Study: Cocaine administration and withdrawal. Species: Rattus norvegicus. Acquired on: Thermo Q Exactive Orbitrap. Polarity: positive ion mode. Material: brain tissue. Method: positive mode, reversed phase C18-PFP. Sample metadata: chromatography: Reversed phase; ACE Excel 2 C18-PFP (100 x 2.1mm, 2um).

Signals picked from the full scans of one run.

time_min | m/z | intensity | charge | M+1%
0.64 | 803.0 | 5.9e4 | - | -
0.64 | 863.3 | 5.9e4 | 1 | 63
0.64 | 638.7 | 5.8e4 | - | -
0.64 | 935.8 | 5.5e4 | - | -
0.64 | 998.4 | 5.2e4 | 1 | 86
0.64 | 590.6 | 5.2e4 | - | -
0.64 | 94.1 | 5.1e4 | - | -
0.64 | 970.7 | 5.1e4 | - | -
0.64 | 893.1 | 5.0e4 | - | -
0.64 | 267.0 | 5.0e4 | - | -
0.64 | 283.1 | 4.9e4 | - | -
0.64 | 829.9 | 4.8e4 | - | -
0.64 | 785.4 | 4.8e4 | - | -
0.64 | 997.6 | 4.7e4 | - | -
0.64 | 982.7 | 4.7e4 | - | -
0.64 | 673.8 | 4.6e4 | - | -
0.64 | 963.2 | 4.6e4 | - | -
0.64 | 991.7 | 4.4e4 | - | -
0.64 | 845.0 | 4.4e4 | - | -
0.64 | 786.9 | 4.4e4 | - | -
0.64 | 701.7 | 4.2e4 | - | -
0.64 | 845.9 | 4.2e4 | - | -
0.64 | 507.8 | 4.1e4 | - | -
0.64 | 575.9 | 4.1e4 | - | -
0.64 | 588.5 | 4.1e4 | - | -
0.64 | 729.8 | 4.0e4 | - | -
0.64 | 888.3 | 4.0e4 | - | -
0.64 | 891.6 | 3.7e4 | - | -
0.64 | 715.2 | 3.7e4 | - | -
0.64 | 835.0 | 3.6e4 | - | -
0.64 | 816.5 | 3.5e4 | - | -
0.64 | 369.1 | 3.4e4 | - | -
0.64 | 574.0 | 3.3e4 | - | -
0.64 | 911.7 | 3.3e4 | - | -
0.64 | 788.7 | 3.0e4 | - | -
0.64 | 724.1 | 2.6e4 | - | -
0.64 | 717.0 | 2.5e4 | - | -
0.64 | 524.0 | 1.0e5 | - | -
0.64 | 454.8 | 9.8e4 | - | -
0.64 | 989.5 | 9.0e4 | 1 | 46
0.64 | 951.6 | 7.1e4 | 1 | 74
0.64 | 449.9 | 6.9e4 | - | -
0.64 | 705.8 | 6.1e4 | - | -
0.64 | 958.5 | 5.8e4 | - | -
0.64 | 288.0 | 5.8e4 | - | -
0.64 | 539.7 | 5.7e4 | - | -
0.64 | 642.2 | 5.2e4 | - | -
0.64 | 905.5 | 4.8e4 | - | -
0.64 | 996.7 | 4.1e4 | - | -
0.64 | 571.7 | 4.0e4 | - | -
0.64 | 827.4 | 4.0e4 | - | -
0.64 | 926.2 | 3.9e4 | - | -
0.64 | 741.7 | 3.8e4 | - | -
0.64 | 667.2 | 3.8e4 | 1 | 69
0.64 | 984.3 | 3.8e4 | - | -
0.64 | 966.9 | 3.8e4 | - | -
0.64 | 819.3 | 3.8e4 | - | -
0.64 | 314.9 | 3.7e4 | - | -
0.64 | 549.9 | 3.7e4 | - | -
0.64 | 607.7 | 3.3e4 | - | -
0.64 | 800.6 | 3.3e4 | - | -
0.64 | 529.0 | 2.8e4 | - | -
0.64 | 274.0 | 2.7e4 | - | -
0.64 | 885.7 | 2.7e4 | - | -
0.64 | 919.4 | 2.6e4 | - | -
0.65 | 329.0 | 1.0e5 | - | -
0.65 | 441.2 | 9.9e4 | - | -
0.65 | 245.0 | 5.7e4 | - | -
0.65 | 340.9 | 5.6e4 | - | -
0.65 | 108.1 | 5.5e4 | - | -
0.65 | 412.8 | 4.9e4 | - | -
0.65 | 449.3 | 3.0e4 | - | -
0.65 | 453.8 | 2.4e4 | - | -
0.66 | 270.0 | 8.8e4 | - | -
0.66 | 84.2 | 2.6e4 | - | -
0.66 | 362.8 | 7.2e4 | - | -
0.66 | 313.0 | 5.9e4 | - | -
0.66 | 273.1 | 4.4e4 | - | -
0.66 | 291.3 | 4.2e4 | - | -
0.66 | 276.3 | 3.7e4 | - | -
0.67 | 180.1 | 1.0e5 | - | -
0.67 | 306.1 | 9.9e4 | - | -
0.67 | 313.7 | 2.8e4 | - | -
0.67 | 333.4 | 7.7e4 | - | -
0.67 | 373.9 | 5.5e4 | - | -
0.67 | 174.2 | 5.4e4 | - | -
0.67 | 314.1 | 2.4e4 | - | -
0.67 | 251.4 | 2.4e4 | - | -
0.68 | 378.1 | 9.1e4 | 1 | 19
0.68 | 187.2 | 8.1e4 | - | -
0.68 | 356.0 | 7.6e4 | - | -
0.68 | 326.8 | 6.8e4 | - | -
0.68 | 373.2 | 4.4e4 | - | -
0.68 | 319.9 | 3.5e4 | - | -
0.69 | 199.1 | 9.0e4 | - | -
0.69 | 260.1 | 9.0e4 | - | -
0.69 | 349.2 | 8.9e4 | - | -
0.69 | 201.9 | 7.2e4 | - | -
0.69 | 471.8 | 7.0e4 | - | -
0.69 | 464.9 | 6.5e4 | - | -
